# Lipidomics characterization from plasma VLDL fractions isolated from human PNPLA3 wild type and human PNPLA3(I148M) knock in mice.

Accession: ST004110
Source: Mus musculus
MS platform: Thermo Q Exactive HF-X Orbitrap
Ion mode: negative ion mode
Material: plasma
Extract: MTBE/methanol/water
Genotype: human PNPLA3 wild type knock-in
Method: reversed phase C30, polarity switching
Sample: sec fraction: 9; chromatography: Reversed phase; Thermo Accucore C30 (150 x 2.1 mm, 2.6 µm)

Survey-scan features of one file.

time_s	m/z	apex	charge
1032	243.0604	1.0e5	-
1032	344.0908	8.5e4	-
1032	244.1068	6.7e4	-
1033	245.9891	1.1e5	-
1033	238.0078	7.9e4	-
1033	552.9427	7.7e4	-
1033	652.8291	7.7e4	-
1034	814.6016	1.2e5	-
1034	209.1543	7.1e4	-
1035	484.9551	7.5e4	-
1035	466.9448	5.8e4	-
1035	540.5091	5.7e4	-
1035	640.8100	8.8e4	-
1035	482.9579	6.7e4	-
1035	920.9519	5.5e4	-
1035	209.9269	5.3e4	-
1036	537.5262	1.0e5	-
1036	301.1153	8.6e4	-
1036	208.0495	4.9e4	-
1037	455.4114	7.6e4	-
1037	229.1084	5.4e4	-
1038	227.0282	7.1e4	-
1038	236.1058	6.1e4	-
1038	349.8752	6.0e4	-
1039	280.0901	1.4e5	-
1039	443.1512	9.9e4	-
1039	595.5687	9.7e4	-
1039	507.2075	9.7e4	-
1039	512.4773	9.1e4	-
1039	719.5873	8.3e4	-
1039	427.9715	6.6e4	-
1040	399.9600	8.4e4	-
1040	396.8917	6.2e4	-
1041	709.6472	1.0e5	-
1041	540.8579	8.7e4	-
1041	652.8283	8.4e4	-
1041	762.6026	6.9e4	-
1042	425.4005	8.1e4	-
1042	565.5574	5.9e4	-
1042	306.9194	8.0e4	-
1043	568.8926	8.5e4	-
1044	455.1519	1.1e5	-
1044	278.1111	1.1e5	-
1044	313.0468	7.5e4	-
1044	553.5221	7.1e4	-
1044	602.8538	5.2e4	-
1045	224.9412	1.4e5	-
1045	232.9319	9.5e4	-
1045	584.5336	8.4e4	-
1045	743.5954	7.9e4	-
1045	339.9047	6.9e4	-
1046	285.9093	9.4e4	-
1046	551.5419	6.1e4	-
1047	540.5091	7.3e4	-
1047	235.9193	5.8e4	-
1048	231.0485	8.1e4	-
1048	239.9029	6.2e4	-
1049	248.9281	9.1e4	-
1049	249.0142	8.2e4	-
1049	772.9580	8.0e4	-
1049	541.4836	7.5e4	-
1049	652.8291	7.0e4	-
1049	421.9426	6.3e4	-
1049	231.1102	1.3e5	-
1049	208.0726	7.4e4	-
1049	346.9976	6.9e4	-
1050	372.1273	8.8e4	-
1050	414.1251	7.6e4	-
1050	565.5579	6.7e4	-
1051	249.0093	1.7e5	-
1053	756.9452	1.2e5	-
1053	357.1159	1.1e5	-
1053	550.8805	9.1e4	-
1053	304.9145	8.5e4	-
1053	229.1082	7.5e4	-
1054	243.0604	7.8e4	-
1054	315.0821	6.9e4	-
1054	249.2198	6.6e4	-
1055	427.1568	7.6e4	-
1056	300.0817	1.1e5	-
1056	203.0207	1.1e5	-
1056	248.8294	1.0e5	-
1056	250.1601	9.5e4	-
1057	550.9450	9.4e4	-
1057	247.7949	9.0e4	-
1057	455.1513	8.0e4	-
1057	284.9429	7.7e4	-
1057	384.0838	6.9e4	-
1057	238.0081	9.8e4	-
1057	262.9896	7.5e4	-
1058	301.5259	8.4e4	-
1058	209.1544	6.9e4	-
1059	371.9017	9.7e4	-
1059	762.6033	8.4e4	-
1059	568.8933	7.1e4	-
1059	719.5869	6.5e4	-
1060	983.8410	1.3e5	1
1060	536.9297	1.1e5	-
1061	339.9044	6.8e4	-
1062	512.4778	9.4e4	-
1062	497.4399	7.2e4	-
1063	553.5020	6.7e4	-
1064	552.9435	9.8e4	-
1064	781.6088	8.9e4	-
1064	358.0866	8.7e4	-
1064	238.9319	7.3e4	-
1064	386.1299	7.1e4	-
1064	209.9267	5.7e4	-
1064	482.4666	1.1e5	-
1064	425.4006	8.5e4	-
1064	396.8916	8.4e4	-
1064	540.5086	7.4e4	-
1065	227.0282	8.8e4	-
1065	471.9434	7.6e4	-
1066	248.9496	2.1e5	-
1066	540.8581	1.0e5	-
1066	342.0534	7.0e4	-
1066	500.9063	5.9e4	-
1067	250.9809	1.3e5	-
1067	536.8642	1.0e5	-
1067	770.9616	1.0e5	-
1067	253.0893	8.4e4	-
1067	840.9463	7.1e4	-
1068	266.9106	7.8e4	-
1068	658.8201	5.9e4	-
1069	224.9405	1.6e5	-
1070	356.9014	8.7e4	-
1070	304.9144	6.9e4	-
1070	442.8948	6.1e4	-
1071	690.9553	8.1e4	-
1071	372.1272	7.6e4	-
1071	758.9434	7.0e4	-
1072	467.9486	9.7e4	-
1072	525.4707	9.3e4	-
1072	565.5575	9.3e4	-
1072	482.9575	8.9e4	-
1072	262.9898	7.7e4	-
1073	259.9361	1.3e5	-
1073	524.5134	8.9e4	-
1073	623.5991	8.0e4	-
1073	743.5955	6.8e4	-
1073	239.9030	5.6e4	-
1074	224.9443	1.6e5	-
1074	798.6076	1.3e5	-
1074	241.0943	6.0e4	-
1075	484.9552	9.8e4	-
1075	249.2138	9.0e4	-
1076	582.9091	8.9e4	-
1076	284.9429	7.1e4	-
1077	257.1252	6.0e4	-
1077	227.1151	6.0e4	-
1077	246.1212	5.8e4	-
1077	397.3685	5.3e4	-
1078	709.6471	1.0e5	-
1078	610.8431	6.9e4	-
1078	413.0908	9.9e4	-
1079	250.1601	9.8e4	-
1079	292.0906	8.8e4	-
1079	266.9101	6.6e4	-
1080	553.5223	8.2e4	-
1080	253.0892	7.9e4	-
1080	428.1018	6.5e4	-
1081	701.5851	9.2e4	-
1081	497.4590	8.8e4	-
1081	249.1200	8.8e4	-
1081	315.0820	8.5e4	-
1081	552.9429	7.1e4	-
1082	249.1169	9.2e4	-
1082	238.9319	8.7e4	-
1082	313.0467	8.7e4	-
1082	342.0537	7.1e4	-
1082	457.3890	6.1e4	-
1083	224.9394	9.5e4	-
1083	455.4115	9.1e4	-
1083	231.0486	8.9e4	-
1084	539.7882	1.3e5	-
1084	207.9310	8.1e4	-
1084	569.5150	7.9e4	-
1085	579.5729	8.1e4	-
1085	557.8343	1.5e5	-
1085	248.8271	9.3e4	-
1085	304.9146	7.3e4	-
1085	500.9069	6.9e4	-
1086	245.9891	8.8e4	-
1087	536.9295	1.2e5	-
1087	225.8970	8.3e4	-
1088	238.0079	8.2e4	-
1088	250.9645	7.5e4	-
1088	497.4403	7.0e4	-
1088	241.0946	6.2e4	-
1089	278.1111	9.0e4	-
1089	411.3850	6.8e4	-
1091	301.5263	6.1e4	-
1092	525.4903	1.2e5	-
1093	224.9402	1.4e5	-
1093	266.9106	8.0e4	-
1093	593.5890	5.1e4	-
1093	510.4975	9.8e4	-
1093	231.0482	7.3e4	-
1094	553.5223	8.9e4	-
